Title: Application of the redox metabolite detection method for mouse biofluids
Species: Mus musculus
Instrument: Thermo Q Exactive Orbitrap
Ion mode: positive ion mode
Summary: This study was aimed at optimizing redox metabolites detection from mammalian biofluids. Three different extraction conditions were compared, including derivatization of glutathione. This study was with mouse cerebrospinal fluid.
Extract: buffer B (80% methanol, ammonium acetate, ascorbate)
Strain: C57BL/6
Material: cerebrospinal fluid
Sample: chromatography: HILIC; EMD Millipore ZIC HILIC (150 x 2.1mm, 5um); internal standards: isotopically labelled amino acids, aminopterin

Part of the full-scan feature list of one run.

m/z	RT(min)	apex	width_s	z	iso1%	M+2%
170.165	7.12	6.9e4	54	-	-	-
262.091	7.12	4.2e4	20	-	-	-
212.164	7.12	3.2e4	83	-	-	-
214.032	7.12	3.1e4	36	-	-	-
173.201	7.12	3.0e4	50	-	-	-
129.102	7.12	2.9e4	23	-	-	-
316.188	7.12	2.8e4	29	-	-	-
278.247	7.12	2.8e4	130	-	-	-
332.005	7.12	2.6e4	56	-	-	-
256.175	7.12	2.5e4	53	-	-	-
322.258	7.12	2.5e4	36	-	-	-
103.955	7.12	2.4e4	26	-	-	-
278.268	7.12	2.4e4	15	-	-	-
180.102	7.12	2.1e4	15	-	-	-
201.160	7.12	2.0e4	17	-	-	-
877.801	7.12	1.8e4	17	-	-	-
247.226	7.15	2.3e4	33	-	-	-
113.034	7.15	2.1e4	9	-	-	-
221.074	7.15	1.7e4	12	-	-	-
189.073	7.17	8.2e4	15	-	-	-
155.154	7.17	5.7e4	47	-	-	-
261.121	7.17	3.9e4	42	-	-	-
226.000	7.17	2.8e4	21	-	-	-
170.117	7.17	2.6e4	83	-	-	-
168.138	7.17	2.5e4	60	-	-	-
305.303	7.17	2.4e4	33	-	-	-
277.179	7.20	2.4e4	30	-	-	-
496.420	7.20	2.3e4	68	-	-	-
270.279	7.20	1.8e4	14	-	-	-
235.154	7.20	1.7e4	15	-	-	-
254.971	7.22	9.1e4	23	-	-	-
206.955	7.22	2.6e4	23	-	-	-
172.980	7.25	8.6e4	24	-	-	-
210.022	7.25	3.4e4	21	-	-	-
176.994	7.25	2.6e4	9	-	-	-
382.980	7.25	2.2e4	15	-	-	-
242.029	7.25	2.0e4	14	-	-	-
279.006	7.27	1.0e5	18	-	-	-
300.988	7.27	4.3e4	17	-	-	-
190.978	7.27	3.1e4	15	-	-	-
284.331	7.27	2.8e4	39	-	-	-
232.042	7.27	2.4e4	14	-	-	-
140.107	7.27	2.2e4	42	-	-	-
157.122	7.27	1.9e4	9	-	-	-
251.046	7.30	4.2e4	161	-	-	-
904.827	7.30	2.8e4	35	-	-	-
166.972	7.30	2.7e4	21	-	-	-
280.162	7.30	2.7e4	96	-	-	-
74.060	7.30	2.7e4	29	-	-	-
377.104	7.30	2.7e4	11	-	-	-
364.022	7.30	2.6e4	14	-	-	-
183.102	7.30	2.5e4	9	-	-	-
253.975	7.30	2.4e4	11	-	-	-
185.154	7.30	1.9e4	15	-	-	-
333.092	7.30	1.8e4	18	-	-	-
293.195	7.30	1.7e4	11	-	-	-
422.195	7.32	9.9e4	20	-	-	-
354.102	7.32	7.8e4	44	-	-	-
219.097	7.32	5.6e4	24	-	-	-
122.089	7.32	3.7e4	9	-	-	-
143.040	7.32	3.6e4	121	-	-	-
165.051	7.32	2.9e4	20	-	-	-
407.014	7.32	2.9e4	14	-	-	-
142.969	7.32	2.7e4	24	-	-	-
405.299	7.32	2.6e4	45	-	-	-
328.977	7.32	2.6e4	11	-	-	-
319.284	7.32	2.4e4	18	-	-	-
240.180	7.32	2.3e4	27	-	-	-
208.191	7.32	1.8e4	8	-	-	-
344.227	7.32	1.8e4	15	-	-	-
494.353	7.32	1.7e4	12	-	-	-
91.054	7.35	2.5e4	27	-	-	-
361.222	7.35	2.2e4	23	-	-	-
120.044	7.35	1.9e4	35	-	-	-
376.085	7.37	3.0e4	29	-	-	-
349.087	7.37	2.8e4	26	-	-	-
270.315	7.37	2.7e4	39	-	-	-
238.180	7.37	2.5e4	17	-	-	-
124.089	7.37	2.4e4	11	-	-	-
257.026	7.40	6.3e4	26	-	-	-
222.113	7.40	4.5e4	51	-	-	-
360.977	7.40	3.7e4	160	-	-	-
445.119	7.40	2.7e4	66	-	-	-
131.085	7.40	2.3e4	48	-	-	-
121.087	7.42	3.7e4	17	-	-	-
239.128	7.42	2.3e4	8	-	-	-
269.074	7.45	9.2e4	18	-	-	-
90.091	7.45	7.3e4	33	-	-	-
226.045	7.45	4.7e4	20	-	-	-
122.080	7.45	4.7e4	12	-	-	-
270.217	7.45	3.7e4	92	-	-	-
229.199	7.45	2.6e4	32	-	-	-
205.137	7.45	2.4e4	27	-	-	-
242.284	7.45	2.2e4	17	-	-	-
278.268	7.45	2.1e4	8	-	-	-
123.044	7.47	8.9e4	21	-	-	-
236.072	7.47	6.6e4	20	-	-	-
119.049	7.47	6.5e4	23	-	-	-
144.096	7.47	2.8e4	15	-	-	-
759.220	7.47	2.6e4	41	-	-	-
396.051	7.47	2.3e4	18	-	-	-
527.434	7.47	2.1e4	23	-	-	-
156.074	7.50	7.9e4	18	-	-	-
127.076	7.50	7.7e4	21	-	-	-
112.048	7.50	4.9e4	17	-	-	-
211.105	7.50	4.1e4	11	-	-	-
358.201	7.50	2.7e4	27	-	-	-
126.091	7.50	2.7e4	20	-	-	-
220.177	7.50	2.4e4	42	-	-	-
193.002	7.50	2.4e4	27	-	-	-
121.065	7.50	2.3e4	11	-	-	-
100.024	7.50	2.3e4	15	-	-	-
217.107	7.50	2.3e4	41	-	-	-
124.041	7.50	2.1e4	32	-	-	-
196.126	7.50	1.9e4	21	-	-	-
417.238	7.50	1.9e4	36	-	-	-
100.039	7.50	1.8e4	14	-	-	-
147.044	7.52	6.0e4	21	-	-	-
171.096	7.52	5.8e4	18	-	-	-
493.349	7.52	5.3e4	78	-	-	-
171.076	7.52	4.5e4	29	-	-	-
197.975	7.52	4.1e4	12	-	-	-
557.246	7.52	3.9e4	51	-	-	-
173.081	7.52	3.7e4	27	-	-	-
220.182	7.52	2.6e4	98	-	-	-
333.299	7.52	2.6e4	45	-	-	-
126.102	7.52	2.5e4	15	-	-	-
332.005	7.52	2.3e4	27	-	-	-
436.304	7.52	2.2e4	18	-	-	-
157.061	7.52	2.2e4	9	-	-	-
106.086	7.52	2.1e4	18	-	-	-
140.126	7.52	2.1e4	18	-	-	-
153.127	7.52	2.1e4	15	-	-	-
201.160	7.52	2.0e4	21	-	-	-
439.382	7.52	2.0e4	18	-	-	-
336.105	7.52	2.0e4	9	-	-	-
416.214	7.52	1.7e4	9	-	-	-
175.058	7.55	9.7e4	14	-	-	-
82.014	7.55	3.4e4	86	-	-	-
230.175	7.55	3.2e4	30	-	-	-
122.096	7.55	3.0e4	154	-	-	-
143.118	7.55	2.7e4	45	-	-	-
279.180	7.55	2.7e4	54	-	-	-
170.129	7.55	2.3e4	36	-	-	-
294.206	7.55	2.1e4	23	-	-	-
156.150	7.55	1.9e4	17	-	-	-
193.159	7.55	1.9e4	23	-	-	-
158.190	7.57	2.2e4	15	-	-	-
218.987	7.60	7.4e4	14	-	-	-
240.969	7.60	2.9e4	12	-	-	-
139.075	7.60	2.7e4	65	-	-	-
164.067	7.63	8.2e4	107	-	-	-
177.055	7.63	3.6e4	96	-	-	-
227.111	7.63	2.7e4	12	-	-	-
322.258	7.63	2.2e4	14	-	-	-
227.128	7.63	1.7e4	14	-	-	-
242.149	7.65	5.5e4	21	-	-	-
186.185	7.65	3.4e4	172	-	-	-
276.144	7.65	3.2e4	15	-	-	-
188.129	7.65	3.2e4	14	-	-	-
290.159	7.65	2.6e4	9	-	-	-
600.467	7.65	2.5e4	50	-	-	-
355.116	7.65	2.5e4	23	-	-	-
208.133	7.65	2.5e4	18	-	-	-
144.175	7.65	2.4e4	9	-	-	-
483.408	7.65	2.4e4	15	-	-	-
319.284	7.65	2.2e4	8	-	-	-
227.175	7.65	2.1e4	26	-	-	-
478.389	7.65	1.9e4	11	-	-	-
202.071	7.68	3.5e4	26	-	-	-
444.404	7.68	1.9e4	11	-	-	-
183.162	7.70	9.5e4	11	-	-	-
185.159	7.70	2.8e4	6	-	-	-
183.101	7.70	2.2e4	11	-	-	-
215.175	7.70	2.0e4	9	-	-	-
156.102	7.73	1.8e4	11	-	-	-
143.081	7.75	6.5e4	30	-	-	-
247.165	7.78	4.2e4	14	-	-	-
340.267	7.78	3.0e4	18	-	-	-
141.006	7.78	2.8e4	14	-	-	-
212.164	7.78	2.8e4	32	-	-	-
404.235	7.78	2.7e4	54	-	-	-
200.055	7.78	2.7e4	24	-	-	-
234.149	7.78	2.7e4	47	-	-	-
128.071	7.78	2.6e4	32	-	-	-
231.170	7.78	2.5e4	15	-	-	-
144.065	7.80	7.2e4	23	-	-	-
182.033	7.80	4.7e4	39	-	-	-
280.104	7.80	3.5e4	185	-	-	-
365.082	7.80	3.1e4	9	-	-	-
141.029	7.80	2.5e4	11	-	-	-
212.055	7.80	2.2e4	12	-	-	-
124.897	7.83	8.3e4	24	-	-	-
126.066	7.83	2.8e4	20	-	-	-
425.364	7.83	2.2e4	14	-	-	-
157.122	7.83	1.8e4	14	-	-	-
80.948	7.85	1.0e5	24	-	-	-
126.895	7.85	9.6e4	24	-	-	-
186.076	7.85	4.7e4	30	-	-	-
244.118	7.85	3.3e4	39	-	-	-
